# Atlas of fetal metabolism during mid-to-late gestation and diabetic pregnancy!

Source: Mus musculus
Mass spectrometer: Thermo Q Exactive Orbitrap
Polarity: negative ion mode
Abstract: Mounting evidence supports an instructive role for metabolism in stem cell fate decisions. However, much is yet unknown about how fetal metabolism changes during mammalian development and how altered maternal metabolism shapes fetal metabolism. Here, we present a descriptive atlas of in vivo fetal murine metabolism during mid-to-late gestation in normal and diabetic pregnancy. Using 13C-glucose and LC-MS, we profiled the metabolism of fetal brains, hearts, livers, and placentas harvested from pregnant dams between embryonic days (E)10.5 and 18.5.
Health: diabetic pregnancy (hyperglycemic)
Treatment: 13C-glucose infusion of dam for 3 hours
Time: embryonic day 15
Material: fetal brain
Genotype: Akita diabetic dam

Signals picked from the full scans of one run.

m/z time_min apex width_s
128.979 5.43 4.1e4 32
364.983 5.43 4.1e4 44
279.097 5.43 3.4e4 28
191.006 5.43 3.3e4 41
129.022 5.43 3.3e4 28
199.018 5.43 3.2e4 28
369.059 5.43 2.8e4 19
199.058 5.43 2.8e4 34
450.946 5.43 2.2e4 22
127.075 5.43 1.9e4 92
465.087 5.43 1.8e4 12
80.010 5.43 1.7e4 117
110.034 5.43 1.6e4 22
432.104 5.43 1.4e4 25
171.065 5.48 1.1e5 38
182.987 5.48 9.5e4 32
116.056 5.48 6.0e4 28
351.069 5.48 5.3e4 19
213.000 5.48 4.1e4 35
191.037 5.48 3.4e4 22
349.050 5.48 3.3e4 28
433.192 5.48 3.1e4 32
184.951 5.48 2.9e4 142
191.001 5.48 2.8e4 29
113.994 5.48 2.2e4 22
232.081 5.48 1.9e4 38
129.028 5.48 1.8e4 25
77.013 5.48 1.6e4 54
269.247 5.48 1.2e4 29
376.116 5.53 2.0e5 29
152.994 5.53 2.0e5 25
435.087 5.53 1.2e5 25
187.096 5.53 9.6e4 29
116.083 5.53 6.4e4 16
129.033 5.53 5.2e4 31
412.108 5.53 4.2e4 35
276.108 5.53 4.1e4 28
182.929 5.53 3.3e4 91
343.051 5.53 3.0e4 22
116.102 5.53 2.7e4 13
116.074 5.53 2.7e4 16
171.040 5.53 2.2e4 69
182.982 5.53 1.9e4 25
221.085 5.53 1.8e4 16
250.985 5.53 1.8e4 19
382.061 5.53 1.6e4 35
251.002 5.53 1.2e4 16
191.048 5.58 9.9e4 47
182.897 5.58 8.1e4 35
265.043 5.58 6.1e4 25
171.076 5.58 5.6e4 38
433.121 5.58 4.9e4 22
148.061 5.58 4.5e4 22
317.097 5.58 3.3e4 22
367.043 5.58 2.2e4 16
94.954 5.58 2.0e4 69
152.533 5.58 1.9e4 22
215.046 5.58 1.9e4 35
290.028 5.58 1.8e4 22
127.038 5.58 1.8e4 76
166.060 5.58 1.8e4 13
74.992 5.58 1.2e4 35
207.049 5.64 1.3e5 28
184.966 5.64 5.4e4 76
302.134 5.64 4.9e4 25
258.920 5.64 4.7e4 47
154.946 5.64 4.2e4 50
202.071 5.64 3.2e4 38
192.086 5.64 3.0e4 22
210.059 5.64 2.7e4 22
454.148 5.64 2.6e4 25
295.994 5.64 2.3e4 19
306.056 5.64 1.9e4 19
280.104 5.64 1.8e4 13
176.055 5.64 1.8e4 29
210.985 5.64 1.7e4 25
308.098 5.64 1.6e4 16
194.939 5.64 1.6e4 29
125.034 5.64 1.3e4 60
784.146 5.69 8.5e4 25
190.991 5.69 6.8e4 16
240.053 5.69 6.8e4 29
143.044 5.69 6.7e4 26
116.058 5.69 4.6e4 38
116.085 5.69 4.1e4 28
129.003 5.69 3.8e4 44
116.061 5.69 3.5e4 13
129.023 5.69 2.8e4 35
298.912 5.69 2.8e4 57
166.030 5.69 2.7e4 57
129.012 5.69 2.6e4 54
152.034 5.69 2.5e4 270
455.095 5.69 2.4e4 19
336.119 5.69 2.0e4 16
342.041 5.69 1.9e4 13
188.938 5.69 1.9e4 35
345.021 5.69 1.4e4 16
233.076 5.74 1.3e5 26
391.569 5.74 4.8e4 22
182.944 5.74 2.8e4 54
